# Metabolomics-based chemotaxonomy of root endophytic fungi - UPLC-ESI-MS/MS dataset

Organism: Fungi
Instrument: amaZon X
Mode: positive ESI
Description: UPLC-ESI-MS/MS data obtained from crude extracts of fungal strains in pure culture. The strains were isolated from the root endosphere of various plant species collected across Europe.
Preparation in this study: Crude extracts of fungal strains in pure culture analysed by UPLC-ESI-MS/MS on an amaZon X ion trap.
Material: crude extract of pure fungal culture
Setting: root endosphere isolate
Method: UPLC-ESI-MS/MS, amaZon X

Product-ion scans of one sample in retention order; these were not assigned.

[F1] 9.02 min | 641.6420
[613.245, 10000],
[614.307, 3701],
[538.151, 3645],
[555.182, 2964],
[622.204, 1951],
[398.170, 1718],
[623.162, 1505],
[539.171, 1385],
[251.163, 1345],
[604.215, 1306],
[624.365, 1263],
[556.221, 1102],
[385.223, 926],
[509.233, 898],
[625.397, 626],
[615.281, 600],
[623.416, 494],
[544.210, 465]

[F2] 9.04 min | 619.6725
[591.248, 10000],
[499.314, 5806],
[601.278, 4561],
[602.231, 4094],
[592.293, 2903],
[601.055, 2605],
[603.210, 2571],
[211.082, 1676],
[229.116, 1500],
[391.215, 1490],
[472.240, 1372],
[392.088, 1284],
[600.172, 1251],
[259.140, 1063],
[593.328, 1043],
[536.090, 1008],
[575.026, 956],
[456.305, 941]

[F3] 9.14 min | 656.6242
[395.139, 10000],
[509.160, 6914],
[570.127, 5669],
[571.161, 2202],
[396.128, 1837],
[413.139, 1650],
[510.161, 1400],
[524.137, 1199],
[628.221, 612],
[414.150, 399],
[397.112, 352],
[263.118, 319],
[526.215, 318],
[525.180, 262],
[377.162, 216],
[560.153, 211]

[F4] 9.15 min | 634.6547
[606.220, 10000],
[607.220, 3123],
[373.131, 1147],
[487.210, 681],
[260.064, 635],
[232.114, 596],
[608.179, 593],
[393.095, 432],
[588.220, 430],
[374.177, 417],
[391.183, 333],
[242.068, 299],
[493.216, 273],
[486.209, 258],
[355.148, 245],
[589.268, 229],
[488.179, 218],
[233.121, 205]

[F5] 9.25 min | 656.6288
[395.122, 10000],
[509.147, 5557],
[570.130, 5469],
[396.147, 2319],
[571.090, 1737],
[524.159, 1642],
[510.185, 1359],
[413.163, 1091],
[377.124, 451],
[397.129, 416],
[628.143, 415],
[525.166, 321],
[638.257, 263],
[572.122, 246],
[263.039, 212]

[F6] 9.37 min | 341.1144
[155.119, 10000],
[200.234, 4653],
[156.137, 1716],
[322.137, 1147],
[323.115, 1000],
[137.143, 837],
[321.188, 816],
[309.147, 812],
[254.992, 688],
[253.851, 655],
[296.335, 624],
[311.196, 618],
[201.195, 557],
[185.116, 490],
[303.178, 468],
[296.025, 409],
[218.959, 347],
[269.100, 322]

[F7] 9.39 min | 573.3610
[555.027, 10000],
[555.988, 3352],
[455.292, 1592],
[539.002, 1532],
[556.971, 1351],
[529.061, 984],
[556.383, 905],
[554.328, 883],
[555.453, 686],
[511.064, 400],
[430.094, 388],
[536.070, 375],
[481.045, 370],
[512.085, 348],
[495.353, 339],
[513.060, 330],
[409.210, 326],
[531.067, 294]

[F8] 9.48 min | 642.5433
[381.159, 10000],
[495.220, 3762],
[382.143, 2097],
[556.176, 1740],
[510.188, 1405],
[399.116, 832],
[557.147, 800],
[363.152, 765],
[496.173, 732],
[249.126, 591],
[614.222, 486],
[251.128, 327],
[383.201, 285],
[511.173, 284],
[400.168, 224],
[482.233, 215]

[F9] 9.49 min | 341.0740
[155.130, 10000],
[186.200, 4778],
[156.138, 1055],
[187.186, 569]

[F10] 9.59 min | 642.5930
[381.149, 10000],
[495.189, 3643],
[382.167, 2137],
[556.147, 2108],
[510.212, 1493],
[363.188, 1057],
[496.242, 924],
[399.114, 831],
[511.220, 495],
[249.121, 471],
[557.213, 346],
[383.138, 321],
[284.092, 291],
[614.186, 283],
[251.132, 255],
[400.208, 240]

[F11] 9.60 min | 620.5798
[592.212, 10000],
[379.180, 8594],
[493.201, 5898],
[593.245, 4106],
[410.151, 3774],
[359.142, 2964],
[232.053, 2527],
[242.042, 2390],
[260.090, 1981],
[411.153, 1720],
[494.190, 1653],
[380.185, 1571],
[377.147, 1364],
[594.202, 881],
[521.737, 764],
[234.095, 502],
[280.120, 489],
[243.134, 475]

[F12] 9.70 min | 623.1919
[551.176, 10000],
[423.148, 9614],
[369.099, 6172],
[569.173, 6104],
[477.178, 4419],
[552.151, 3918],
[495.151, 3760],
[570.161, 2507],
[424.197, 1895],
[478.159, 1055],
[370.119, 1030],
[441.132, 1003],
[604.258, 827],
[295.191, 675],
[605.245, 562],
[405.116, 551],
[496.248, 543],
[442.168, 458]

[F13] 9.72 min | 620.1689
[601.182, 10000],
[602.203, 8135],
[529.173, 2131],
[603.212, 2064],
[592.234, 1432],
[379.174, 1237],
[401.144, 1232],
[410.114, 1216],
[353.115, 1039],
[493.176, 956],
[521.214, 725],
[529.999, 684],
[575.099, 665],
[232.109, 626],
[499.323, 556],
[402.201, 523],
[359.096, 480],
[573.098, 460]

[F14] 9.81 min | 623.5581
[423.185, 10000],
[604.233, 8047],
[592.261, 6611],
[605.068, 5640],
[569.298, 5615],
[495.231, 5581],
[570.221, 4541],
[607.179, 4229],
[441.189, 4023],
[551.122, 3833],
[606.078, 3740],
[369.134, 3499],
[591.123, 3455],
[579.166, 3381],
[438.133, 3193],
[576.143, 3020],
[477.223, 2815],
[459.242, 2798]

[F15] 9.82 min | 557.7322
[521.490, 10000],
[539.401, 7021],
[490.087, 5166],
[538.240, 4382],
[410.423, 4194],
[539.117, 2961],
[527.112, 2925],
[540.294, 2815],
[537.795, 2742],
[522.026, 2455],
[395.025, 2345],
[451.303, 2283],
[226.960, 2207],
[421.303, 2185],
[480.928, 2036],
[367.022, 2018],
[445.286, 1833],
[375.343, 1787]

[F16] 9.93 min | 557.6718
[538.173, 10000],
[539.381, 6597],
[521.372, 3899],
[540.402, 3125],
[520.174, 2062],
[522.374, 1710],
[229.114, 1251],
[503.433, 1196],
[401.324, 880],
[194.049, 816],
[487.318, 789],
[445.296, 768],
[429.342, 625],
[325.206, 610],
[541.334, 593],
[451.312, 569],
[423.346, 567],
[459.331, 565]

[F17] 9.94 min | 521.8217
[506.150, 10000],
[507.133, 3081],
[160.035, 1833],
[444.201, 750],
[462.153, 608],
[508.203, 468],
[504.202, 442],
[404.089, 354],
[445.177, 319],
[488.077, 209],
[489.143, 202]

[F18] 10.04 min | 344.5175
[120.109, 10000],
[102.123, 6606],
[300.287, 6343],
[301.348, 1896],
[285.095, 1357],
[163.134, 949],
[282.274, 640],
[121.092, 388],
[297.169, 382],
[342.334, 356],
[100.025, 321],
[262.897, 265],
[118.116, 259],
[282.869, 240],
[105.022, 238],
[122.149, 228],
[205.147, 208]

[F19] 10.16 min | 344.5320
[186.233, 10000],
[163.059, 5918],
[300.284, 4448],
[184.212, 3950],
[342.425, 3752],
[120.141, 3699],
[240.078, 1353],
[202.173, 1259],
[230.981, 1166],
[326.141, 1094],
[325.093, 833],
[301.246, 830],
[185.135, 698],
[285.197, 638],
[327.166, 584],
[203.165, 564],
[325.393, 540],
[339.928, 478]

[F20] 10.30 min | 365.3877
[347.224, 10000],
[346.128, 8340],
[206.034, 5913],
[243.058, 5518],
[336.322, 4734],
[251.176, 4355],
[265.091, 4163],
[346.992, 3679],
[256.085, 3547],
[348.271, 3420],
[348.021, 3320],
[346.320, 3271],
[321.066, 3267],
[318.210, 2988],
[305.303, 2581],
[305.073, 2441],
[308.273, 2426],
[163.192, 2238]

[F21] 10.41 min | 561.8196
[543.430, 10000],
[525.451, 8188],
[431.396, 6938],
[445.475, 4199],
[544.398, 3884],
[307.281, 2720],
[526.450, 2524],
[419.403, 2375],
[417.319, 2214],
[433.394, 1952],
[399.429, 1896],
[435.322, 1823],
[413.290, 1812],
[432.380, 1749],
[449.408, 1636],
[418.390, 1233],
[405.332, 1205],
[301.195, 1046]

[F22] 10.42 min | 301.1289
[245.036, 10000],
[171.032, 1510],
[283.154, 1126],
[281.141, 657],
[176.148, 422],
[281.968, 334],
[215.178, 323]

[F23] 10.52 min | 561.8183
[543.420, 10000],
[525.478, 8369],
[431.360, 5991],
[544.455, 5190],
[545.171, 3176],
[526.400, 2871],
[416.096, 2820],
[542.344, 2598],
[445.388, 2520],
[417.509, 2479],
[516.299, 2083],
[361.321, 2069],
[391.153, 1770],
[463.303, 1753],
[501.168, 1669],
[433.403, 1616],
[293.227, 1547],
[238.046, 1539]

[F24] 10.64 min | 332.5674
[240.233, 10000],
[271.225, 1737],
[241.234, 1245],
[221.012, 964],
[313.124, 856],
[253.089, 503],
[314.126, 448],
[247.044, 429],
[189.076, 300],
[229.057, 282],
[163.048, 280],
[275.100, 249],
[219.062, 248],
[299.235, 241],
[243.105, 240],
[215.126, 215],
[232.992, 200]

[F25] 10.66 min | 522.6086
[504.293, 10000],
[305.108, 5903],
[505.273, 5493],
[506.153, 3513],
[503.242, 2910],
[486.166, 2067],
[306.095, 1564],
[477.257, 1458],
[391.266, 1217],
[488.125, 1165],
[450.226, 1110],
[184.062, 1101],
[243.044, 1098],
[509.087, 1082],
[409.361, 1072],
[511.867, 1063],
[375.197, 1058],
[463.148, 949]

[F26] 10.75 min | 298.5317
[279.224, 10000],
[280.286, 2898],
[261.233, 1242],
[243.153, 847],
[263.053, 750],
[236.084, 616],
[219.178, 606],
[159.116, 584],
[216.178, 504],
[174.146, 447],
[165.084, 373],
[245.272, 326],
[147.053, 273],
[163.115, 234]

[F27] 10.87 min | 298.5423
[279.170, 10000],
[183.135, 5142],
[261.235, 1753],
[280.202, 1208],
[182.873, 555],
[255.268, 538],
[268.327, 527],
[151.165, 518],
[260.303, 396],
[191.109, 334],
[236.995, 326],
[184.025, 279],
[139.080, 267],
[233.147, 254],
[147.177, 246],
[295.147, 245],
[179.041, 222]

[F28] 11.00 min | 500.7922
[482.372, 10000],
[485.265, 5601],
[483.346, 3420],
[419.201, 2336],
[481.310, 1788],
[421.247, 1122],
[484.365, 1100],
[359.193, 947],
[236.140, 688],
[389.198, 573],
[437.191, 405],
[369.214, 369],
[319.150, 321],
[484.809, 319],
[456.194, 317],
[422.280, 292],
[382.206, 253],
[420.231, 242]

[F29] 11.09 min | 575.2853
[539.033, 10000],
[557.015, 7202],
[455.327, 4102],
[558.019, 2886],
[540.018, 2805],
[481.018, 2769],
[513.056, 1338],
[555.383, 950],
[456.337, 927],
[495.306, 876],
[541.009, 731],
[497.024, 570],
[531.006, 552],
[514.058, 546],
[482.080, 446],
[313.063, 422],
[559.138, 385],
[313.939, 382]

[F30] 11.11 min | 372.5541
[353.234, 10000],
[328.392, 3718],
[259.042, 2966],
[120.112, 2739],
[268.271, 2588],
[283.251, 2388],
[354.268, 1329],
[354.983, 1125],
[102.111, 1073],
[335.228, 1003],
[327.148, 992],
[129.145, 895],
[355.305, 859],
[250.152, 853],
[329.327, 796],
[335.411, 681],
[326.029, 646],
[371.032, 632]
